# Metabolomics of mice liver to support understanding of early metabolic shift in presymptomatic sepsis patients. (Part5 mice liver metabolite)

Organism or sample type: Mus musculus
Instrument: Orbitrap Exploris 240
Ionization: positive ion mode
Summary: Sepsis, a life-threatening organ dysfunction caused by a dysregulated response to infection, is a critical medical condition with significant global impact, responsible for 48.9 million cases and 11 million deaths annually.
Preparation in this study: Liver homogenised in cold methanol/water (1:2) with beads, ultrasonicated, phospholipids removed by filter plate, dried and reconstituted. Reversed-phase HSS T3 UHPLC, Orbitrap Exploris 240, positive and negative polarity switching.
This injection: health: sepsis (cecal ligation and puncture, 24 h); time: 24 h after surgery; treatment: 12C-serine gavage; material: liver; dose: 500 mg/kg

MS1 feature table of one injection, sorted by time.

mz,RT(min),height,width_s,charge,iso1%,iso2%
371.363,11.63,2.5e5,7,1,27,-
199.133,11.63,7.4e4,4,-,-,-
193.159,11.63,6.8e4,3,-,-,-
249.206,11.63,6.4e4,13,-,-,-
272.258,11.64,2.2e5,6,-,-,-
237.221,11.64,1.5e5,6,-,-,-
609.380,11.64,8.6e4,38,-,-,-
267.268,11.64,7.6e4,11,-,-,-
172.170,11.64,6.3e4,10,-,-,-
255.232,11.65,4.3e5,7,-,-,-
277.214,11.65,1.4e5,5,-,-,-
358.274,11.65,9.2e4,3,-,-,-
444.405,11.65,8.5e4,11,-,-,-
139.075,11.65,7.7e4,24,-,-,-
377.326,11.66,1.4e5,11,-,-,-
193.122,11.66,7.6e4,28,-,-,-
279.232,11.66,7.3e4,25,-,-,-
319.284,11.66,6.3e4,4,-,-,-
315.253,11.67,4.6e5,7,-,-,-
340.358,11.67,1.9e5,26,-,-,-
790.589,11.67,1.4e5,13,-,-,-
684.297,11.67,1.2e5,101,-,-,-
337.235,11.67,1.0e5,4,-,-,-
339.251,11.67,9.9e4,5,-,-,-
253.142,11.67,8.0e4,48,-,-,-
213.160,11.67,7.9e4,7,-,-,-
97.101,11.67,6.8e4,6,-,-,-
393.298,11.68,2.4e5,12,-,-,-
691.350,11.68,1.4e5,92,-,-,-
267.195,11.68,9.0e4,105,-,-,-
144.066,11.68,8.9e4,128,-,-,-
114.066,11.68,8.0e4,12,-,-,-
137.096,11.68,6.7e4,6,-,-,-
129.091,11.68,6.5e4,6,-,-,-
746.563,11.70,2.4e5,8,1,45,-
185.154,11.70,7.1e4,8,-,-,-
277.180,11.70,6.8e4,8,-,-,-
136.990,11.71,6.6e4,19,-,-,-
215.126,11.71,6.0e4,7,-,-,-
127.112,11.72,6.4e4,3,-,-,-
174.962,11.72,6.1e4,5,-,-,-
394.301,11.73,6.8e4,7,-,-,-
336.326,11.73,6.7e4,7,-,-,-
448.350,11.73,6.4e4,7,-,-,-
70.073,11.73,6.2e4,14,-,-,-
359.243,11.73,5.9e4,9,-,-,-
371.101,11.74,3.1e5,5,1,28,-
402.358,11.74,1.1e5,26,-,-,-
565.854,11.74,8.3e4,9,-,-,-
415.211,11.74,7.9e4,12,-,-,-
143.107,11.74,7.0e4,4,-,-,-
155.047,11.74,5.9e4,4,-,-,-
257.248,11.74,5.8e4,7,-,-,-
554.176,11.75,5.0e5,5,1,46,36
270.316,11.75,1.3e5,5,-,-,-
537.149,11.75,1.1e5,4,-,-,-
388.342,11.75,8.4e4,11,-,-,-
103.075,11.75,7.0e4,10,-,-,-
89.964,11.75,6.7e4,6,-,-,-
196.126,11.75,6.6e4,5,-,-,-
427.378,11.76,2.5e5,34,-,-,-
213.185,11.76,7.3e4,10,-,-,-
639.398,11.76,7.0e4,8,-,-,-
472.780,11.76,7.0e4,22,-,-,-
631.392,11.76,6.2e4,10,-,-,-
449.360,11.77,1.4e5,26,-,-,-
237.185,11.77,6.2e4,7,-,-,-
658.510,11.78,5.0e5,8,1,41,-
311.164,11.78,8.4e4,5,-,-,-
209.190,11.78,8.3e4,11,-,-,-
249.206,11.78,7.0e4,10,-,-,-
291.195,11.78,6.9e4,8,-,-,-
491.309,11.79,9.0e4,24,-,-,-
557.348,11.79,8.9e4,14,-,-,-
774.557,11.79,7.8e4,4,-,-,-
190.988,11.79,7.1e4,9,-,-,-
760.585,11.79,7.1e4,17,-,-,-
225.110,11.79,6.9e4,6,-,-,-
471.796,11.80,4.7e5,3,-,-,-
470.812,11.80,4.7e5,3,-,-,-
483.816,11.80,3.2e5,3,-,-,-
488.822,11.80,2.3e5,5,-,-,-
517.837,11.80,2.2e5,4,-,-,-
354.270,11.80,8.1e4,19,-,-,-
258.214,11.80,7.6e4,6,-,-,-
144.983,11.80,6.5e4,23,-,-,-
287.149,11.82,7.7e4,91,-,-,-
614.484,11.83,6.9e5,7,1,36,-
369.384,11.83,2.5e5,8,-,-,-
694.496,11.83,1.5e5,91,-,-,-
113.096,11.83,7.1e4,7,-,-,-
193.159,11.83,6.3e4,6,-,-,-
127.112,11.83,6.0e4,4,-,-,-
430.389,11.84,7.3e5,6,1,26,-
609.380,11.84,8.7e4,31,-,-,-
98.079,11.84,8.4e4,43,-,-,-
380.337,11.84,7.8e4,14,-,-,-
207.159,11.84,6.4e4,12,-,-,-
271.206,11.85,1.0e5,5,-,-,-
347.125,11.85,7.1e4,7,-,-,-
